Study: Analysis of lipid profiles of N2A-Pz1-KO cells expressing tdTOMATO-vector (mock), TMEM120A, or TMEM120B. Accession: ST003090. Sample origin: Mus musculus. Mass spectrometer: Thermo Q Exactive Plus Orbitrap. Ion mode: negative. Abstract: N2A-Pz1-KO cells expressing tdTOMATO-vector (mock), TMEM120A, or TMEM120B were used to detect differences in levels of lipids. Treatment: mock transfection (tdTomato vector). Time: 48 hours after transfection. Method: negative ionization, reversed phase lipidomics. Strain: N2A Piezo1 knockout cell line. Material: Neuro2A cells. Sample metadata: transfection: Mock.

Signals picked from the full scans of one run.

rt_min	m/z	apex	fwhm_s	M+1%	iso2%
8.90	901.5350	6.6e4	10	-	-
8.90	204.9423	5.4e4	55	-	-
8.90	778.2771	5.2e4	17	-	-
8.91	277.1443	3.6e5	11	-	-
8.91	279.1634	7.0e4	14	-	-
8.91	305.1756	4.9e4	12	-	-
8.91	548.2390	4.7e4	7	-	-
8.92	226.0576	1.2e5	53	-	-
8.92	696.2728	1.0e5	12	49	-
8.92	536.2987	8.5e4	11	-	-
8.92	843.3172	5.8e4	12	-	-
8.92	392.2571	4.9e4	10	-	-
8.93	512.3354	1.8e5	9	33	-
8.93	234.0260	1.0e5	19	-	-
8.93	231.1389	5.5e4	9	-	-
8.94	469.2837	3.0e5	12	31	-
8.94	243.1964	1.4e5	25	-	-
8.94	628.3829	8.5e4	8	-	-
8.94	210.9865	7.1e4	24	-	-
8.94	503.2055	6.5e4	7	-	-
8.94	445.2243	5.3e4	11	-	-
8.94	385.2027	5.2e4	11	-	-
8.94	557.3362	1.0e5	13	-	-
8.94	313.2383	8.7e4	23	-	-
8.94	471.2619	7.5e4	3	-	-
8.94	329.2695	6.9e4	12	-	-
8.94	412.1376	5.7e4	10	-	-
8.95	421.2028	1.9e5	15	25	-
8.95	235.0224	9.9e4	29	-	-
8.95	483.2513	9.2e4	17	-	-
8.95	267.0519	5.0e4	8	-	-
8.96	558.3128	5.7e4	14	-	-
8.97	516.3319	2.9e5	16	-	-
8.98	491.2387	5.6e4	13	-	-
8.99	591.2912	1.5e5	10	-	-
8.99	346.1446	9.8e4	15	-	-
8.99	622.3336	8.7e4	8	-	-
8.99	396.1426	4.7e4	8	-	-
9.00	458.3486	9.6e4	9	-	-
9.00	312.2260	6.4e4	10	-	-
